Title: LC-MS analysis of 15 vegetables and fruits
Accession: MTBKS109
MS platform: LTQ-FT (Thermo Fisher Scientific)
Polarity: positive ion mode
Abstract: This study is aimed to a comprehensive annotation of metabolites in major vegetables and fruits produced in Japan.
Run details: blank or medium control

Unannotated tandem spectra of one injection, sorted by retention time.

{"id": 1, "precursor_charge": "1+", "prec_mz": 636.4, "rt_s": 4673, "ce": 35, "peak_list": [[601.2,100],[309.3,4]]}

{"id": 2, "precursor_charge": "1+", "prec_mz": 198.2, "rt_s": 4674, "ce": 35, "peak_list": [[181.2,13],[180.1,20],[163.1,17],[156.1,17],[142.1,6],[138.9,10],[137.8,8],[134.9,12],[128.1,23],[125.0,16],[124.1,7],[123.0,5],[121.0,66],[115.9,6],[114.0,29],[110.9,36],[110.0,7],[108.9,15],[107.0,62],[106.2,4],[104.9,5],[99.8,39],[96.8,88],[95.9,10],[94.9,56],[93.0,32],[90.9,5],[85.9,18],[84.9,5],[82.9,100],[80.9,54],[78.9,21],[71.9,19],[70.9,17],[68.9,51],[66.9,22]]}

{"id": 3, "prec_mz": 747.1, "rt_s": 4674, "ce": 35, "peak_list": [[747.3,13],[731.2,43],[729.9,17],[729.1,77],[728.3,28],[717.7,12],[715.4,54],[713.5,9],[711.0,100],[691.3,22],[687.7,41],[677.0,40],[672.9,20],[658.2,27],[619.5,34],[613.8,9],[605.8,9],[604.8,10],[587.2,14],[586.4,28],[560.1,22],[548.2,50],[546.9,14],[530.2,9],[510.3,31],[504.3,29],[438.8,23],[429.6,16],[424.2,22],[421.4,56],[414.1,16],[412.6,38],[400.1,51],[363.0,14],[346.2,33],[293.1,24]]}

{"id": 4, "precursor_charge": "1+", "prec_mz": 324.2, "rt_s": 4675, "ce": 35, "peak_list": [[268.1,100]]}

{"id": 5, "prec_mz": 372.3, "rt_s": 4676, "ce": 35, "peak_list": [[354.2,6],[283.2,100]]}

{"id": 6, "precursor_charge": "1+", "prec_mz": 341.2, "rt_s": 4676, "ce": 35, "peak_list": [[324.2,100]]}

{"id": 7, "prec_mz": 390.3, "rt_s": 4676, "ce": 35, "peak_list": [[372.1,7],[359.1,12],[354.9,5],[341.2,100]]}

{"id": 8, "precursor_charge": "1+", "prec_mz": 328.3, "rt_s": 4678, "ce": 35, "peak_list": [[311.2,7],[310.2,100],[292.2,6],[282.2,10],[250.2,7],[228.0,7]]}

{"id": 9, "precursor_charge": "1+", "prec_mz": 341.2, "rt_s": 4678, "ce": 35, "peak_list": [[324.2,100],[306.2,4]]}

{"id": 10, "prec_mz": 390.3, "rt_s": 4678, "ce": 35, "peak_list": [[372.2,5],[359.1,13],[341.2,100]]}

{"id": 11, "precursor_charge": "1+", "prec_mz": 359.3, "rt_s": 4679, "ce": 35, "peak_list": [[344.1,5],[341.3,100],[340.7,9],[323.3,7],[265.2,6],[251.3,17]]}

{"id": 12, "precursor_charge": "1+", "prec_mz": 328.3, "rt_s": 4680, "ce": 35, "peak_list": [[311.2,4],[310.2,100],[282.2,9],[250.1,4],[214.1,6]]}

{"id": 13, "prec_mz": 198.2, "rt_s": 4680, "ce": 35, "peak_list": [[181.1,14],[180.1,18],[170.1,5],[163.1,25],[156.1,11],[154.0,9],[142.1,8],[138.1,8],[137.0,6],[135.2,8],[127.9,31],[125.0,19],[124.2,12],[122.9,8],[121.0,58],[114.0,36],[111.0,36],[109.9,11],[108.9,11],[106.9,74],[99.9,29],[98.0,5],[96.9,100],[94.9,46],[92.9,45],[87.8,6],[85.9,19],[84.8,14],[82.9,84],[81.8,8],[80.8,58],[78.9,18],[71.8,17],[70.9,25],[68.9,43],[66.9,17]]}

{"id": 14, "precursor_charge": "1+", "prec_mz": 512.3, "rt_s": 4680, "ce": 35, "peak_list": [[506.2,25],[496.2,19],[495.1,94],[494.1,69],[476.4,22],[469.2,13],[463.2,16],[461.4,100],[452.4,28],[450.4,68],[449.1,20],[448.2,17],[441.5,22],[424.1,39],[417.3,67],[396.4,70],[379.3,67],[371.2,83],[364.3,53],[355.2,27],[327.4,52],[316.3,54],[292.1,16],[285.2,39],[284.1,18],[279.2,35],[257.8,44],[250.3,32],[227.1,65],[204.8,17],[166.9,16],[165.6,49],[165.0,28],[158.1,25],[156.9,47],[148.9,16]]}

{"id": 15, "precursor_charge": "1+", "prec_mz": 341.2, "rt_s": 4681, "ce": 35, "peak_list": [[324.2,100],[248.1,5]]}

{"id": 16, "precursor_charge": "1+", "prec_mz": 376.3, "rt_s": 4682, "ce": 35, "peak_list": [[376.3,8],[372.2,9],[367.9,7],[366.9,5],[359.2,100],[358.2,51],[346.0,9],[344.8,7],[341.1,100],[335.1,18],[332.2,16],[330.1,5],[327.2,34],[323.0,6],[321.3,6],[320.1,11],[316.1,10],[313.8,5],[308.5,37],[305.3,27],[302.3,6],[299.6,27],[281.4,8],[266.5,10],[263.9,7],[262.2,7],[251.5,6],[248.3,8],[245.4,11],[241.1,5],[207.0,11],[195.9,12],[186.0,6],[169.0,10],[143.1,6],[126.9,7]]}

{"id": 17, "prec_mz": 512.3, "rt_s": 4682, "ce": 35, "peak_list": [[495.1,100],[494.1,75],[484.9,36],[483.2,19],[481.5,18],[477.4,6],[476.8,7],[474.5,7],[468.4,17],[467.6,43],[465.8,8],[456.3,28],[452.2,8],[447.6,6],[445.0,6],[441.1,6],[431.0,6],[423.4,21],[422.2,9],[396.6,10],[368.4,6],[366.7,5],[359.0,8],[337.3,10],[331.4,16],[327.4,12],[296.3,9],[294.5,6],[293.2,9],[287.9,20],[272.1,17],[265.8,9],[260.4,6],[223.1,7],[190.0,10],[181.2,6]]}

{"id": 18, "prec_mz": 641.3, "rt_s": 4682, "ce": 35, "peak_list": [[624.3,5],[623.5,23],[595.2,9],[495.3,41],[442.3,5],[441.2,100],[423.2,62],[395.4,4],[369.2,33],[337.3,5],[335.4,6],[297.2,6],[241.1,10]]}

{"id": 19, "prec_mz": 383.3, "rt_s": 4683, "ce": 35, "peak_list": [[366.3,13],[365.2,100],[364.5,10],[363.1,6],[347.3,8],[341.8,17],[337.1,4],[324.8,7],[323.2,5],[311.3,5],[309.2,18],[282.7,4],[267.1,4]]}

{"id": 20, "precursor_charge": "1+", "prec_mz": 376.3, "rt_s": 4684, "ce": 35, "peak_list": [[359.4,37],[358.5,97],[356.3,5],[355.5,7],[345.3,15],[341.3,100],[340.7,30],[339.0,5],[334.9,8],[334.1,5],[332.9,14],[332.0,19],[327.3,23],[313.2,10],[308.6,6],[305.4,25],[298.7,5],[283.1,8],[270.2,4],[265.7,6],[258.6,7],[256.9,12],[209.2,11],[169.0,12]]}

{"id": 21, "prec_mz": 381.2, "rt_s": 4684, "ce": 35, "peak_list": [[364.3,7],[363.3,100],[308.4,21]]}

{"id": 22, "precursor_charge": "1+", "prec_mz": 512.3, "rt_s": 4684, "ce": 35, "peak_list": [[512.4,8],[507.9,37],[501.1,6],[497.2,8],[495.3,65],[494.2,100],[493.0,16],[492.2,19],[481.6,7],[480.5,6],[470.4,13],[467.7,7],[463.5,21],[456.2,4],[453.0,7],[443.2,7],[441.5,10],[434.1,13],[427.5,13],[372.3,20],[371.1,4],[355.3,13],[352.1,9],[351.2,5],[338.7,5],[322.7,18],[321.2,14],[310.5,10],[278.9,8],[271.3,14],[226.7,4],[207.1,32],[177.1,8]]}

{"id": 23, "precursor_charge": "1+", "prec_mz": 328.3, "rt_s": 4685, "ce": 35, "peak_list": [[328.3,4],[311.2,11],[310.2,100],[282.2,11],[250.2,5],[228.1,5],[214.1,4]]}

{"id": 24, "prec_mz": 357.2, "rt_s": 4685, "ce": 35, "peak_list": [[339.2,100],[321.2,8],[315.7,9],[263.3,8],[245.4,4]]}

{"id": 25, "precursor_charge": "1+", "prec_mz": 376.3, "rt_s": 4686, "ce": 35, "peak_list": [[359.3,62],[358.2,74],[355.3,20],[344.4,7],[341.2,100],[335.4,8],[331.2,11],[327.8,9],[327.1,8],[317.2,5],[308.4,9],[306.0,15],[305.3,30],[297.5,13],[293.0,5],[262.8,4],[250.0,4],[135.2,6],[121.4,5]]}

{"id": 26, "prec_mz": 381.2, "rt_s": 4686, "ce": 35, "peak_list": [[364.3,5],[363.3,100],[339.9,5],[323.2,4],[308.4,35]]}

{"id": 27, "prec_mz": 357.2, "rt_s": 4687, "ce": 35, "peak_list": [[339.2,100],[321.3,7],[263.3,8],[245.1,5]]}

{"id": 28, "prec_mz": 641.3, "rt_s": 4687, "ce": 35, "peak_list": [[641.7,7],[638.4,6],[623.4,42],[622.7,15],[613.5,4],[612.8,9],[607.3,5],[600.4,4],[595.4,10],[581.3,6],[569.7,5],[554.0,5],[549.5,4],[511.5,6],[495.1,92],[480.4,4],[469.5,5],[445.3,5],[441.2,100],[423.3,68],[379.5,5],[369.2,69],[361.4,4],[295.0,7],[283.3,4],[281.3,5],[242.3,6]]}

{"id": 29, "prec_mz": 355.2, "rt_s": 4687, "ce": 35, "peak_list": [[337.2,100],[331.9,11],[313.9,60],[267.0,8]]}

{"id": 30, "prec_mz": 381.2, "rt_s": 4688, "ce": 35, "peak_list": [[372.3,4],[364.3,5],[363.2,100],[308.3,27]]}
